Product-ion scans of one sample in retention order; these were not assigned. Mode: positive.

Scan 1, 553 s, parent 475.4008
-----
mz 121.013 intensity 42
mz 122.012 intensity 8
mz 137.007 intensity 60
mz 138.007 intensity 11
mz 139.004 intensity 5
mz 153.002 intensity 54
mz 154.002 intensity 10
mz 155.018 intensity 36
mz 156.017 intensity 5
mz 171.013 intensity 100
mz 172.014 intensity 19
mz 173.010 intensity 14
mz 205.106 intensity 5
mz 221.101 intensity 6
mz 223.116 intensity 16
mz 239.111 intensity 15
mz 240.114 intensity 4
mz 327.177 intensity 5
mz 391.303 intensity 12
mz 392.303 intensity 5
mz 473.393 intensity 7
mz 475.397 intensity 11
-----

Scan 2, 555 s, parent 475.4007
-----
mz 121.013 intensity 39
mz 122.013 intensity 6
mz 137.007 intensity 56
mz 138.008 intensity 7
mz 139.004 intensity 8
mz 153.002 intensity 54
mz 154.003 intensity 7
mz 155.018 intensity 32
mz 156.017 intensity 5
mz 171.013 intensity 100
mz 172.013 intensity 19
mz 173.011 intensity 12
mz 205.106 intensity 5
mz 221.100 intensity 4
mz 223.117 intensity 15
mz 239.111 intensity 15
mz 240.114 intensity 4
mz 327.173 intensity 5
mz 391.303 intensity 13
mz 392.306 intensity 5
mz 473.389 intensity 7
mz 475.397 intensity 12
-----

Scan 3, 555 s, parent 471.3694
-----
mz 118.997 intensity 5
mz 121.012 intensity 26
mz 137.007 intensity 52
mz 138.008 intensity 5
mz 153.002 intensity 55
mz 155.018 intensity 33
mz 171.013 intensity 100
mz 172.013 intensity 8
mz 205.106 intensity 5
mz 221.100 intensity 8
mz 223.118 intensity 7
mz 239.111 intensity 21
mz 391.303 intensity 6
mz 469.382 intensity 5
mz 471.364 intensity 18
-----

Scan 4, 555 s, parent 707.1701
-----
mz 223.059 intensity 2
mz 224.062 intensity 1
mz 241.191 intensity 1
mz 259.239 intensity 1
mz 285.008 intensity 2
mz 287.005 intensity 1
mz 299.059 intensity 2
mz 301.058 intensity 2
mz 355.070 intensity 4
mz 356.067 intensity 2
mz 357.068 intensity 4
mz 358.067 intensity 1
mz 359.024 intensity 2
mz 361.022 intensity 2
mz 393.294 intensity 12
mz 394.297 intensity 4
mz 430.087 intensity 1
mz 431.080 intensity 1
mz 705.402 intensity 2
mz 705.480 intensity 4
mz 705.563 intensity 1
mz 707.163 intensity 100
-----

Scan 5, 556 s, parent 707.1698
-----
mz 223.062 intensity 2
mz 225.053 intensity 1
mz 259.237 intensity 1
mz 285.008 intensity 2
mz 287.001 intensity 1
mz 299.062 intensity 2
mz 300.065 intensity 1
mz 301.058 intensity 3
mz 355.066 intensity 4
mz 356.068 intensity 3
mz 357.064 intensity 5
mz 358.068 intensity 1
mz 359.024 intensity 2
mz 360.025 intensity 2
mz 361.021 intensity 1
mz 371.098 intensity 1
mz 373.097 intensity 1
mz 393.296 intensity 4
mz 394.301 intensity 1
mz 705.419 intensity 2
mz 705.489 intensity 3
mz 707.164 intensity 100
-----

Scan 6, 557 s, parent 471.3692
-----
mz 118.997 intensity 4
mz 121.013 intensity 20
mz 137.007 intensity 45
mz 153.002 intensity 56
mz 154.002 intensity 5
mz 155.017 intensity 29
mz 171.012 intensity 100
mz 172.012 intensity 8
mz 173.011 intensity 7
mz 221.100 intensity 7
mz 223.116 intensity 7
mz 239.110 intensity 23
mz 391.301 intensity 6
mz 469.382 intensity 10
-----

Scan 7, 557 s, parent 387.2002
-----
mz 81.069 intensity 7
mz 91.054 intensity 9
mz 118.997 intensity 8
mz 133.048 intensity 7
mz 135.027 intensity 6
mz 137.007 intensity 7
mz 155.023 intensity 8
mz 155.143 intensity 7
mz 160.991 intensity 8
mz 169.034 intensity 14
mz 171.015 intensity 17
mz 185.154 intensity 19
mz 215.053 intensity 11
mz 324.322 intensity 34
mz 325.327 intensity 17
mz 327.177 intensity 100
mz 328.179 intensity 20
mz 329.175 intensity 7
mz 357.184 intensity 22
mz 385.218 intensity 8
mz 385.289 intensity 12
mz 387.195 intensity 71
-----

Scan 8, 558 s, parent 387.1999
-----
mz 83.086 intensity 6
mz 131.086 intensity 8
mz 133.051 intensity 6
mz 137.006 intensity 9
mz 149.046 intensity 7
mz 151.025 intensity 9
mz 155.018 intensity 6
mz 167.054 intensity 6
mz 169.033 intensity 9
mz 185.154 intensity 13
mz 225.041 intensity 10
mz 255.120 intensity 6
mz 297.166 intensity 17
mz 324.323 intensity 28
mz 325.329 intensity 9
mz 327.175 intensity 100
mz 328.178 intensity 20
mz 357.185 intensity 30
mz 358.188 intensity 7
mz 385.147 intensity 6
mz 385.288 intensity 6
mz 387.196 intensity 64
-----

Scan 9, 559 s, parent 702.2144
-----
mz 73.046 intensity 10
mz 149.045 intensity 11
mz 167.056 intensity 9
mz 223.061 intensity 37
mz 224.063 intensity 11
mz 225.042 intensity 22
mz 281.048 intensity 14
mz 285.008 intensity 28
mz 297.079 intensity 12
mz 299.061 intensity 44
mz 300.060 intensity 13
mz 341.017 intensity 12
mz 355.067 intensity 100
mz 356.066 intensity 35
mz 357.064 intensity 22
mz 359.027 intensity 49
mz 360.028 intensity 19
mz 371.099 intensity 22
mz 372.100 intensity 15
mz 373.097 intensity 8
mz 429.087 intensity 33
mz 430.088 intensity 11
-----

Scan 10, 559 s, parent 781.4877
-----
mz 197.078 intensity 4
mz 329.169 intensity 4
mz 373.199 intensity 5
mz 432.208 intensity 10
mz 539.258 intensity 14
mz 540.260 intensity 4
mz 565.237 intensity 6
mz 567.253 intensity 100
mz 568.258 intensity 40
mz 569.261 intensity 16
mz 624.317 intensity 17
mz 625.328 intensity 10
mz 626.326 intensity 5
mz 779.459 intensity 6
mz 781.481 intensity 10
-----

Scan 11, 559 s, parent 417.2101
-----
mz 149.045 intensity 8
mz 167.054 intensity 9
mz 327.177 intensity 29
mz 327.266 intensity 6
mz 338.339 intensity 100
mz 339.343 intensity 13
mz 356.325 intensity 5
mz 357.186 intensity 7
mz 387.197 intensity 13
mz 417.205 intensity 28
-----

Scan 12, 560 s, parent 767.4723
-----
mz 183.061 intensity 13
mz 197.077 intensity 10
mz 211.093 intensity 27
mz 214.131 intensity 16
mz 272.137 intensity 20
mz 285.143 intensity 14
mz 286.152 intensity 21
mz 287.124 intensity 11
mz 316.162 intensity 32
mz 329.170 intensity 42
mz 331.150 intensity 16
mz 345.165 intensity 22
mz 373.196 intensity 45
mz 374.200 intensity 10
mz 404.178 intensity 12
mz 446.224 intensity 97
mz 447.228 intensity 28
mz 566.280 intensity 10
mz 608.327 intensity 100
mz 609.330 intensity 39
mz 625.330 intensity 21
mz 767.466 intensity 24
-----

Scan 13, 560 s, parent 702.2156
-----
mz 167.054 intensity 12
mz 223.062 intensity 42
mz 224.063 intensity 9
mz 225.041 intensity 13
mz 266.995 intensity 8
mz 281.049 intensity 11
mz 285.008 intensity 28
mz 286.010 intensity 11
mz 297.081 intensity 8
mz 299.060 intensity 44
mz 300.059 intensity 14
mz 341.015 intensity 15
mz 355.067 intensity 100
mz 356.067 intensity 35
mz 357.066 intensity 16
mz 359.027 intensity 39
mz 360.026 intensity 13
mz 361.024 intensity 9
mz 371.098 intensity 27
mz 429.085 intensity 25
mz 430.087 intensity 10
mz 445.115 intensity 8
-----

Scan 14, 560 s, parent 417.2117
-----
mz 146.095 intensity 7
mz 149.044 intensity 4
mz 167.055 intensity 6
mz 327.175 intensity 27
mz 338.340 intensity 100
mz 339.343 intensity 12
mz 356.331 intensity 10
mz 357.187 intensity 6
mz 357.332 intensity 5
mz 387.195 intensity 16
mz 388.201 intensity 5
mz 417.206 intensity 25
-----

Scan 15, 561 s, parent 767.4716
-----
mz 183.061 intensity 16
mz 211.092 intensity 27
mz 214.131 intensity 18
mz 272.137 intensity 19
mz 285.144 intensity 15
mz 286.152 intensity 23
mz 287.124 intensity 11
mz 316.162 intensity 37
mz 329.170 intensity 40
mz 331.150 intensity 18
mz 345.165 intensity 19
mz 373.197 intensity 50
mz 374.199 intensity 11
mz 404.179 intensity 13
mz 431.201 intensity 11
mz 446.224 intensity 99
mz 447.228 intensity 27
mz 566.283 intensity 11
mz 608.328 intensity 100
mz 609.331 intensity 34
mz 625.328 intensity 21
mz 767.462 intensity 29
-----

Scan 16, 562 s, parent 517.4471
-----
mz 121.013 intensity 32
mz 137.007 intensity 53
mz 138.008 intensity 8
mz 153.002 intensity 60
mz 155.018 intensity 21
mz 171.013 intensity 100
mz 173.011 intensity 9
mz 205.105 intensity 12
mz 221.103 intensity 8
mz 223.115 intensity 35
mz 224.117 intensity 8
mz 239.112 intensity 19
mz 299.062 intensity 7
mz 391.301 intensity 24
mz 392.305 intensity 11
mz 457.389 intensity 10
mz 475.396 intensity 44
mz 476.397 intensity 21
mz 494.873 intensity 8
mz 514.410 intensity 18
mz 515.436 intensity 40
mz 517.445 intensity 16
-----

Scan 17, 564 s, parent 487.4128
-----
mz 137.007 intensity 10
mz 149.044 intensity 3
mz 153.003 intensity 9
mz 155.016 intensity 7
mz 167.053 intensity 5
mz 169.035 intensity 4
mz 171.013 intensity 19
mz 172.011 intensity 3
mz 173.009 intensity 6
mz 185.029 intensity 3
mz 221.102 intensity 3
mz 239.109 intensity 5
mz 336.322 intensity 10
mz 352.354 intensity 7
mz 378.334 intensity 9
mz 380.352 intensity 15
mz 402.337 intensity 4
mz 418.328 intensity 6
mz 420.344 intensity 4
mz 484.350 intensity 3
mz 485.374 intensity 10
mz 487.409 intensity 100
-----

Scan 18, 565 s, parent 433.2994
-----
mz 124.086 intensity 20
mz 164.984 intensity 30
mz 179.000 intensity 84
mz 180.000 intensity 15
mz 180.979 intensity 42
mz 194.994 intensity 75
mz 196.973 intensity 24
mz 197.010 intensity 84
mz 198.011 intensity 19
mz 198.989 intensity 51
mz 210.989 intensity 40
mz 213.005 intensity 95
mz 214.005 intensity 16
mz 214.984 intensity 66
mz 229.000 intensity 100
mz 230.001 intensity 23
mz 232.994 intensity 24
mz 247.009 intensity 40
mz 249.076 intensity 18
mz 267.088 intensity 32
mz 281.104 intensity 21
mz 433.295 intensity 32
-----

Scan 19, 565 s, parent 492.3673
-----
mz 171.012 intensity 3
mz 352.357 intensity 22
mz 353.359 intensity 5
mz 378.334 intensity 2
mz 380.350 intensity 51
mz 381.353 intensity 15
mz 402.332 intensity 8
mz 420.342 intensity 17
mz 421.344 intensity 5
mz 490.349 intensity 2
mz 492.363 intensity 100
-----

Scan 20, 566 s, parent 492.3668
-----
mz 128.070 intensity 3
mz 137.010 intensity 3
mz 173.009 intensity 2
mz 352.355 intensity 26
mz 353.359 intensity 8
mz 380.349 intensity 55
mz 381.354 intensity 17
mz 382.355 intensity 3
mz 402.332 intensity 7
mz 420.342 intensity 19
mz 421.345 intensity 5
mz 489.413 intensity 3
mz 492.362 intensity 100
-----

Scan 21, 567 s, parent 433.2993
-----
mz 164.984 intensity 32
mz 179.000 intensity 73
mz 180.000 intensity 12
mz 180.979 intensity 32
mz 194.995 intensity 59
mz 195.996 intensity 14
mz 196.975 intensity 21
mz 197.010 intensity 81
mz 198.010 intensity 13
mz 198.989 intensity 39
mz 210.989 intensity 38
mz 213.005 intensity 76
mz 214.006 intensity 14
mz 214.985 intensity 49
mz 216.999 intensity 14
mz 228.999 intensity 100
mz 230.000 intensity 21
mz 232.994 intensity 18
mz 247.010 intensity 41
mz 249.079 intensity 12
mz 267.087 intensity 26
mz 281.103 intensity 15
-----

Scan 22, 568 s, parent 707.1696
-----
mz 167.054 intensity 1
mz 223.062 intensity 3
mz 224.063 intensity 1
mz 225.056 intensity 1
mz 285.008 intensity 2
mz 286.008 intensity 1
mz 287.005 intensity 1
mz 299.061 intensity 3
mz 300.060 intensity 2
mz 301.058 intensity 2
mz 355.068 intensity 4
mz 356.067 intensity 4
mz 357.065 intensity 6
mz 358.067 intensity 2
mz 359.026 intensity 2
mz 360.026 intensity 1
mz 361.025 intensity 2
mz 372.099 intensity 1
mz 373.097 intensity 2
mz 430.085 intensity 1
mz 431.083 intensity 2
mz 707.164 intensity 100
-----

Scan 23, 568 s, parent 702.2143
-----
mz 167.054 intensity 8
mz 223.062 intensity 39
mz 224.064 intensity 8
mz 225.042 intensity 13
mz 266.997 intensity 7
mz 281.049 intensity 13
mz 285.008 intensity 26
mz 297.081 intensity 10
mz 299.060 intensity 42
mz 300.060 intensity 11
mz 341.015 intensity 13
mz 355.068 intensity 100
mz 356.068 intensity 33
mz 357.066 intensity 18
mz 359.026 intensity 39
mz 360.027 intensity 14
mz 361.025 intensity 8
mz 371.099 intensity 29
mz 372.100 intensity 10
mz 429.086 intensity 24
mz 430.087 intensity 10
mz 445.116 intensity 7
-----

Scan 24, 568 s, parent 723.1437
-----
mz 147.117 intensity 3
mz 171.016 intensity 2
mz 173.131 intensity 8
mz 249.155 intensity 5
mz 255.209 intensity 3
mz 257.226 intensity 5
mz 275.236 intensity 3
mz 355.062 intensity 2
mz 429.087 intensity 3
mz 441.292 intensity 2
mz 455.303 intensity 3
mz 469.266 intensity 3
mz 486.887 intensity 3
mz 487.379 intensity 3
mz 511.316 intensity 2
mz 525.332 intensity 2
mz 581.387 intensity 3
mz 681.495 intensity 2
mz 720.412 intensity 5
mz 720.467 intensity 3
mz 721.479 intensity 37
mz 723.136 intensity 100
-----

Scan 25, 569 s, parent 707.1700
-----
mz 167.054 intensity 1
mz 223.062 intensity 3
mz 224.063 intensity 1
mz 225.056 intensity 1
mz 285.008 intensity 2
mz 287.005 intensity 1
mz 299.060 intensity 3
mz 300.061 intensity 1
mz 301.058 intensity 2
mz 343.014 intensity 1
mz 355.067 intensity 4
mz 356.068 intensity 3
mz 357.065 intensity 6
mz 358.066 intensity 2
mz 359.026 intensity 2
mz 360.027 intensity 1
mz 361.024 intensity 2
mz 371.099 intensity 1
mz 372.099 intensity 1
mz 373.096 intensity 1
mz 431.084 intensity 2
mz 707.163 intensity 100
-----

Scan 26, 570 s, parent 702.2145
-----
mz 149.044 intensity 8
mz 167.054 intensity 9
mz 223.062 intensity 45
mz 224.063 intensity 9
mz 225.042 intensity 15
mz 281.049 intensity 13
mz 285.008 intensity 28
mz 297.080 intensity 10
mz 299.060 intensity 47
mz 300.060 intensity 13
mz 341.016 intensity 14
mz 355.067 intensity 100
mz 356.068 intensity 36
mz 357.066 intensity 21
mz 359.026 intensity 45
mz 360.026 intensity 14
mz 361.024 intensity 8
mz 371.098 intensity 27
mz 372.100 intensity 9
mz 429.086 intensity 24
mz 430.086 intensity 10
mz 445.117 intensity 8
-----

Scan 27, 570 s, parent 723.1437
-----
mz 133.100 intensity 3
mz 173.130 intensity 7
mz 235.131 intensity 3
mz 237.108 intensity 3
mz 239.094 intensity 4
mz 249.155 intensity 5
mz 257.222 intensity 5
mz 291.191 intensity 2
mz 326.338 intensity 3
mz 359.025 intensity 7
mz 393.290 intensity 6
mz 394.308 intensity 3
mz 429.090 intensity 3
mz 441.294 intensity 4
mz 455.298 intensity 3
mz 527.312 intensity 3
mz 707.505 intensity 3
mz 720.419 intensity 3
mz 720.470 intensity 4
mz 720.526 intensity 3
mz 721.480 intensity 36
mz 723.136 intensity 100
-----

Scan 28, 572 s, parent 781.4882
-----
mz 183.060 intensity 12
mz 211.092 intensity 26
mz 214.131 intensity 14
mz 272.136 intensity 21
mz 285.144 intensity 11
mz 286.151 intensity 20
mz 287.124 intensity 11
mz 316.162 intensity 31
mz 329.171 intensity 32
mz 330.174 intensity 9
mz 331.148 intensity 15
mz 345.165 intensity 19
mz 373.196 intensity 42
mz 404.178 intensity 9
mz 431.201 intensity 9
mz 446.224 intensity 100
mz 447.227 intensity 32
mz 566.280 intensity 9
mz 608.327 intensity 97
mz 609.330 intensity 42
mz 625.329 intensity 21
mz 781.479 intensity 26
-----

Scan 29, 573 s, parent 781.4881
-----
mz 183.061 intensity 10
mz 211.092 intensity 22
mz 214.131 intensity 11
mz 272.136 intensity 18
mz 285.143 intensity 11
mz 286.152 intensity 16
mz 287.123 intensity 10
mz 316.161 intensity 28
mz 329.170 intensity 33
mz 331.148 intensity 14
mz 345.165 intensity 12
mz 373.196 intensity 38
mz 374.201 intensity 9
mz 446.224 intensity 100
mz 447.228 intensity 27
mz 566.279 intensity 8
mz 608.326 intensity 88
mz 609.330 intensity 39
mz 625.328 intensity 20
mz 626.335 intensity 8
mz 723.451 intensity 11
mz 781.479 intensity 26
-----

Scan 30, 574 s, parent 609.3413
-----
mz 173.131 intensity 1
mz 326.339 intensity 1
mz 607.321 intensity 4
mz 609.334 intensity 100
-----

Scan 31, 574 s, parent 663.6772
-----
mz 296.329 intensity 4
mz 326.339 intensity 100
mz 327.343 intensity 25
mz 338.339 intensity 35
mz 339.343 intensity 9
-----

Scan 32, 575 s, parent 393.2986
-----
mz 124.987 intensity 4
mz 131.085 intensity 6
mz 137.007 intensity 7
mz 149.022 intensity 9
mz 163.027 intensity 7
mz 173.132 intensity 42
mz 185.131 intensity 9
mz 191.062 intensity 7
mz 193.040 intensity 7
mz 209.077 intensity 8
mz 223.090 intensity 4
mz 224.124 intensity 5
mz 227.034 intensity 4
mz 275.078 intensity 5
mz 277.140 intensity 4
mz 284.326 intensity 9
mz 291.154 intensity 4
mz 293.173 intensity 7
mz 375.172 intensity 5
mz 391.205 intensity 100
mz 391.318 intensity 5
-----

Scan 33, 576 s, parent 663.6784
-----
mz 296.331 intensity 5
mz 326.340 intensity 100
mz 327.342 intensity 25
mz 338.340 intensity 26
mz 339.342 intensity 8
-----

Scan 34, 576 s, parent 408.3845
-----
mz 97.064 intensity 36
mz 125.059 intensity 17
mz 284.329 intensity 100
mz 285.332 intensity 19
mz 408.381 intensity 14
-----

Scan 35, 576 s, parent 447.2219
-----
mz 122.095 intensity 13
mz 124.085 intensity 18
mz 135.028 intensity 13
mz 137.008 intensity 10
mz 149.042 intensity 22
mz 167.053 intensity 21
mz 169.033 intensity 13
mz 215.051 intensity 12
mz 223.063 intensity 17
mz 225.040 intensity 33
mz 245.060 intensity 12
mz 326.340 intensity 100
mz 327.175 intensity 71
mz 327.342 intensity 14
mz 328.173 intensity 9
mz 357.186 intensity 13
mz 359.028 intensity 17
mz 387.197 intensity 41
mz 417.207 intensity 25
mz 445.329 intensity 14
mz 445.363 intensity 15
mz 447.218 intensity 80
-----

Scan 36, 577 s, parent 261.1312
-----
mz 98.977 intensity 6
mz 134.977 intensity 6
mz 167.003 intensity 7
mz 177.126 intensity 12
mz 181.059 intensity 7
mz 203.095 intensity 12
mz 205.053 intensity 8
mz 208.147 intensity 5
mz 215.887 intensity 6
mz 217.148 intensity 5
mz 259.108 intensity 8
mz 261.129 intensity 100
-----

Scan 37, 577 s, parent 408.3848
-----
mz 97.064 intensity 40
mz 125.059 intensity 14
mz 284.329 intensity 100
mz 285.333 intensity 18
mz 408.380 intensity 10
-----

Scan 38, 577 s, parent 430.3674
-----
mz 164.985 intensity 36
mz 179.000 intensity 68
mz 180.979 intensity 37
mz 194.994 intensity 65
mz 196.974 intensity 22
mz 197.010 intensity 80
mz 198.011 intensity 13
mz 198.990 intensity 38
mz 210.989 intensity 36
mz 213.005 intensity 82
mz 214.006 intensity 9
mz 214.985 intensity 58
mz 216.999 intensity 10
mz 229.000 intensity 100
mz 231.014 intensity 15
mz 232.995 intensity 23
mz 247.010 intensity 36
mz 249.078 intensity 12
mz 267.088 intensity 26
mz 281.102 intensity 14
mz 283.083 intensity 15
mz 430.362 intensity 83
-----

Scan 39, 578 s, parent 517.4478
-----
mz 121.013 intensity 25
mz 137.008 intensity 51
mz 153.003 intensity 46
mz 154.003 intensity 8
mz 155.018 intensity 28
mz 171.013 intensity 92
mz 172.012 intensity 8
mz 205.105 intensity 15
mz 223.117 intensity 34
mz 224.118 intensity 10
mz 239.111 intensity 25
mz 391.303 intensity 38
mz 392.305 intensity 10
mz 457.385 intensity 9
mz 475.396 intensity 67
mz 476.399 intensity 25
mz 477.399 intensity 8
mz 494.370 intensity 12
mz 494.868 intensity 8
mz 515.385 intensity 11
mz 515.438 intensity 100
mz 517.452 intensity 19
-----

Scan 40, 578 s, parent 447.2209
-----
mz 149.042 intensity 47
mz 150.043 intensity 19
mz 167.053 intensity 62
mz 171.012 intensity 19
mz 185.153 intensity 18
mz 215.049 intensity 15
mz 223.066 intensity 21
mz 225.042 intensity 40
mz 245.059 intensity 15
mz 326.339 intensity 68
mz 327.175 intensity 96
mz 327.342 intensity 14
mz 328.183 intensity 20
mz 341.016 intensity 20
mz 357.186 intensity 16
mz 359.026 intensity 30
mz 360.028 intensity 15
mz 387.199 intensity 26
mz 417.207 intensity 49
mz 418.209 intensity 20
mz 445.387 intensity 16
mz 447.218 intensity 100
-----

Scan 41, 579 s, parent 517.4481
-----
mz 121.013 intensity 42
mz 137.007 intensity 53
mz 153.002 intensity 62
mz 154.002 intensity 8
mz 155.018 intensity 32
mz 171.013 intensity 100
mz 172.012 intensity 10
mz 173.013 intensity 11
mz 205.106 intensity 13
mz 223.117 intensity 29
mz 224.120 intensity 7
mz 239.111 intensity 25
mz 391.303 intensity 24
mz 392.305 intensity 10
mz 475.396 intensity 44
mz 476.397 intensity 21
mz 477.402 intensity 7
mz 494.372 intensity 10
mz 494.878 intensity 9
mz 515.362 intensity 11
mz 515.440 intensity 93
mz 517.445 intensity 16
-----

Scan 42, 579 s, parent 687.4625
-----
mz 153.003 intensity 5
mz 171.013 intensity 15
mz 173.131 intensity 17
mz 241.194 intensity 100
mz 242.198 intensity 20
mz 401.265 intensity 8
mz 407.296 intensity 13
mz 408.298 intensity 6
mz 684.607 intensity 5
mz 685.430 intensity 6
mz 685.531 intensity 6
-----

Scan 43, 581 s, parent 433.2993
-----
mz 164.984 intensity 34
mz 179.000 intensity 78
mz 180.980 intensity 36
mz 194.994 intensity 74
mz 195.995 intensity 14
mz 196.974 intensity 22
mz 197.010 intensity 83
mz 198.011 intensity 14
mz 198.990 intensity 48
mz 210.989 intensity 37
mz 213.005 intensity 85
mz 214.006 intensity 19
mz 214.984 intensity 65
mz 229.000 intensity 100
mz 230.000 intensity 14
mz 231.012 intensity 14
mz 232.995 intensity 27
mz 247.010 intensity 38
mz 267.088 intensity 27
mz 281.103 intensity 13
mz 283.083 intensity 15
mz 433.294 intensity 30
-----

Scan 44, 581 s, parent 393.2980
-----
mz 95.082 intensity 4
mz 123.080 intensity 4
mz 139.004 intensity 5
mz 149.021 intensity 19
mz 150.028 intensity 4
mz 171.015 intensity 5
mz 173.131 intensity 15
mz 225.041 intensity 6
mz 251.056 intensity 4
mz 253.116 intensity 4
mz 275.076 intensity 5
mz 284.331 intensity 11
mz 368.351 intensity 7
mz 391.150 intensity 6
mz 391.205 intensity 100
mz 391.277 intensity 5
mz 393.297 intensity 45
-----

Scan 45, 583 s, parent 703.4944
-----
mz 111.116 intensity 10
mz 133.100 intensity 16
mz 147.116 intensity 6
mz 173.131 intensity 100
mz 174.135 intensity 16
mz 185.131 intensity 9
mz 187.146 intensity 5
mz 215.180 intensity 5
mz 255.209 intensity 21
mz 256.212 intensity 6
mz 257.225 intensity 12
mz 401.266 intensity 13
mz 403.282 intensity 21
mz 404.283 intensity 6
-----

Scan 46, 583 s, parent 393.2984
-----
mz 87.043 intensity 21
mz 99.042 intensity 5
mz 130.089 intensity 10
mz 131.087 intensity 7
mz 149.021 intensity 12
mz 154.004 intensity 5
mz 171.010 intensity 7
mz 171.117 intensity 6
mz 173.130 intensity 14
mz 179.031 intensity 6
mz 251.123 intensity 5
mz 308.331 intensity 13
mz 326.339 intensity 11
mz 333.166 intensity 9
mz 335.341 intensity 20
mz 354.372 intensity 6
mz 359.187 intensity 10
mz 368.349 intensity 29
mz 369.360 intensity 5
mz 375.153 intensity 5
mz 391.203 intensity 100
mz 393.295 intensity 40
-----

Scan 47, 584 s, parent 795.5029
-----
mz 183.061 intensity 10
mz 211.093 intensity 19
mz 214.131 intensity 10
mz 272.137 intensity 17
mz 285.144 intensity 9
mz 286.152 intensity 19
mz 316.162 intensity 26
mz 329.170 intensity 33
mz 331.150 intensity 13
mz 345.165 intensity 17
mz 373.195 intensity 35
mz 374.200 intensity 7
mz 404.177 intensity 8
mz 431.200 intensity 8
mz 446.223 intensity 100
mz 447.227 intensity 27
mz 608.327 intensity 84
mz 609.331 intensity 35
mz 610.334 intensity 9
mz 625.330 intensity 18
mz 626.331 intensity 9
mz 795.496 intensity 23
-----

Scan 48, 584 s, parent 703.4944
-----
mz 111.116 intensity 9
mz 133.100 intensity 15
mz 147.116 intensity 5
mz 173.131 intensity 100
mz 174.135 intensity 17
mz 185.131 intensity 8
mz 187.147 intensity 4
mz 215.179 intensity 5
mz 255.209 intensity 23
mz 256.212 intensity 4
mz 257.224 intensity 13
mz 285.219 intensity 4
mz 355.070 intensity 7
mz 401.265 intensity 15
mz 403.280 intensity 20
mz 685.478 intensity 4
mz 701.550 intensity 4
-----

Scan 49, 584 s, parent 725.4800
-----
mz 171.015 intensity 3
mz 173.131 intensity 4
mz 249.156 intensity 3
mz 263.162 intensity 2
mz 265.177 intensity 4
mz 323.336 intensity 3
mz 455.300 intensity 3
mz 486.386 intensity 2
mz 511.347 intensity 4
mz 525.340 intensity 3
mz 637.460 intensity 3
mz 685.431 intensity 2
mz 686.440 intensity 3
mz 705.490 intensity 3
mz 707.500 intensity 3
mz 721.491 intensity 2
mz 722.485 intensity 18
mz 722.556 intensity 3
mz 723.493 intensity 49
mz 723.582 intensity 7
mz 725.471 intensity 100
-----

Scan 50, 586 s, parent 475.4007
-----
mz 121.013 intensity 44
mz 122.013 intensity 7
mz 137.007 intensity 55
mz 138.008 intensity 9
mz 139.004 intensity 6
mz 153.002 intensity 53
mz 154.003 intensity 8
mz 155.018 intensity 33
mz 156.018 intensity 7
mz 171.012 intensity 100
mz 172.013 intensity 10
mz 173.009 intensity 9
mz 205.107 intensity 6
mz 221.100 intensity 5
mz 223.116 intensity 22
mz 239.112 intensity 14
mz 327.174 intensity 5
mz 391.302 intensity 20
mz 392.305 intensity 7
mz 473.344 intensity 5
mz 475.394 intensity 17
-----

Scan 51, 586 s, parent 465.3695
-----
mz 128.070 intensity 35
mz 321.324 intensity 6
mz 366.334 intensity 100
mz 367.337 intensity 26
mz 393.344 intensity 28
mz 394.347 intensity 9
-----

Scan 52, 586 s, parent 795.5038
-----
mz 183.061 intensity 11
mz 211.092 intensity 22
mz 214.132 intensity 14
mz 272.135 intensity 19
mz 286.153 intensity 23
mz 316.162 intensity 22
mz 323.341 intensity 12
mz 329.171 intensity 35
mz 330.174 intensity 9
mz 331.149 intensity 11
mz 345.164 intensity 15
mz 373.198 intensity 33
mz 374.199 intensity 9
mz 432.208 intensity 8
mz 445.219 intensity 10
mz 446.224 intensity 100
mz 447.227 intensity 32
mz 608.327 intensity 75
mz 609.333 intensity 29
mz 625.329 intensity 16
mz 725.468 intensity 9
mz 795.500 intensity 28
-----

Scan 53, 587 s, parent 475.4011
-----
mz 121.012 intensity 46
mz 122.012 intensity 4
mz 137.008 intensity 55
mz 138.008 intensity 9
mz 139.004 intensity 4
mz 139.022 intensity 4
mz 153.002 intensity 52
mz 154.003 intensity 5
mz 155.018 intensity 35
mz 156.018 intensity 4
mz 156.997 intensity 4
mz 171.013 intensity 100
mz 172.013 intensity 14
mz 173.010 intensity 8
mz 205.106 intensity 7
mz 221.100 intensity 5
mz 223.116 intensity 15
mz 239.111 intensity 11
mz 391.303 intensity 12
mz 392.301 intensity 4
mz 475.396 intensity 12
-----

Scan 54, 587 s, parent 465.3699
-----
mz 128.070 intensity 35
mz 321.323 intensity 7
mz 366.334 intensity 100
mz 367.337 intensity 26
mz 393.345 intensity 31
mz 394.349 intensity 12
-----

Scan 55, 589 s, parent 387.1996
-----
mz 123.041 intensity 5
mz 123.113 intensity 5
mz 135.026 intensity 5
mz 137.008 intensity 5
mz 151.021 intensity 6
mz 153.004 intensity 11
mz 155.020 intensity 6
mz 155.141 intensity 8
mz 167.054 intensity 7
mz 169.033 intensity 5
mz 171.012 intensity 12
mz 183.059 intensity 4
mz 185.150 intensity 11
mz 207.031 intensity 5
mz 223.061 intensity 7
mz 297.164 intensity 6
mz 324.322 intensity 16
mz 325.325 intensity 5
mz 327.176 intensity 100
mz 328.179 intensity 18
mz 357.185 intensity 20
mz 387.196 intensity 79
-----

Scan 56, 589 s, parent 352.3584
-----
mz 74.060 intensity 1
mz 86.061 intensity 1
mz 86.095 intensity 2
mz 97.102 intensity 1
mz 123.041 intensity 1
mz 137.057 intensity 1
mz 159.105 intensity 1
mz 179.034 intensity 1
mz 194.082 intensity 1
mz 235.126 intensity 1
mz 251.123 intensity 1
mz 267.016 intensity 1
mz 284.300 intensity 1
mz 293.131 intensity 1
mz 293.179 intensity 1
mz 310.345 intensity 3
mz 311.348 intensity 1
mz 312.358 intensity 1
mz 350.185 intensity 3
mz 350.230 intensity 1
mz 350.335 intensity 3
mz 352.355 intensity 100
-----

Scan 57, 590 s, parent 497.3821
-----
mz 121.012 intensity 49
mz 137.008 intensity 61
mz 139.001 intensity 7
mz 153.002 intensity 63
mz 154.004 intensity 7
mz 155.018 intensity 39
mz 171.013 intensity 100
mz 172.013 intensity 14
mz 173.012 intensity 8
mz 205.109 intensity 7
mz 223.117 intensity 24
mz 239.111 intensity 16
mz 391.304 intensity 22
mz 392.305 intensity 9
mz 475.397 intensity 19
mz 494.527 intensity 12
mz 494.562 intensity 16
mz 495.239 intensity 9
mz 495.290 intensity 9
mz 495.528 intensity 9
mz 495.563 intensity 11
mz 497.384 intensity 12
-----

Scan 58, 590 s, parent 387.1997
-----
mz 69.070 intensity 5
mz 83.086 intensity 10
mz 133.051 intensity 6
mz 135.028 intensity 6
mz 137.004 intensity 5
mz 148.076 intensity 6
mz 149.042 intensity 7
mz 153.004 intensity 7
mz 155.018 intensity 5
mz 155.147 intensity 6
mz 169.034 intensity 4
mz 171.015 intensity 12
mz 185.043 intensity 5
mz 185.149 intensity 17
mz 207.033 intensity 6
mz 255.123 intensity 5
mz 297.165 intensity 10
mz 324.322 intensity 7
mz 327.175 intensity 100
mz 328.180 intensity 21
mz 357.184 intensity 29
mz 387.197 intensity 72
-----

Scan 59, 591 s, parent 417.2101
-----
mz 69.071 intensity 4
mz 83.084 intensity 4
mz 103.037 intensity 5
mz 123.115 intensity 5
mz 149.043 intensity 5
mz 155.025 intensity 4
mz 155.140 intensity 4
mz 181.083 intensity 4
mz 185.153 intensity 19
mz 215.052 intensity 9
mz 245.058 intensity 6
mz 297.166 intensity 10
mz 327.175 intensity 91
mz 328.179 intensity 19
mz 357.182 intensity 22
mz 358.185 intensity 6
mz 387.194 intensity 54
mz 388.203 intensity 10
mz 415.274 intensity 5
mz 417.205 intensity 100
-----

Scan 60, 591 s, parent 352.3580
-----
mz 74.059 intensity 3
mz 95.085 intensity 2
mz 97.100 intensity 1
mz 100.075 intensity 2
mz 102.090 intensity 1
mz 123.079 intensity 1
mz 137.130 intensity 1
mz 179.030 intensity 1
mz 181.046 intensity 1
mz 209.075 intensity 1
mz 270.280 intensity 1
mz 293.138 intensity 1
mz 293.170 intensity 1
mz 295.150 intensity 2
mz 310.345 intensity 4
mz 311.348 intensity 2
mz 312.324 intensity 2
mz 350.185 intensity 2
mz 350.334 intensity 3
mz 352.355 intensity 100
-----

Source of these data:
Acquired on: maXis
Run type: blank
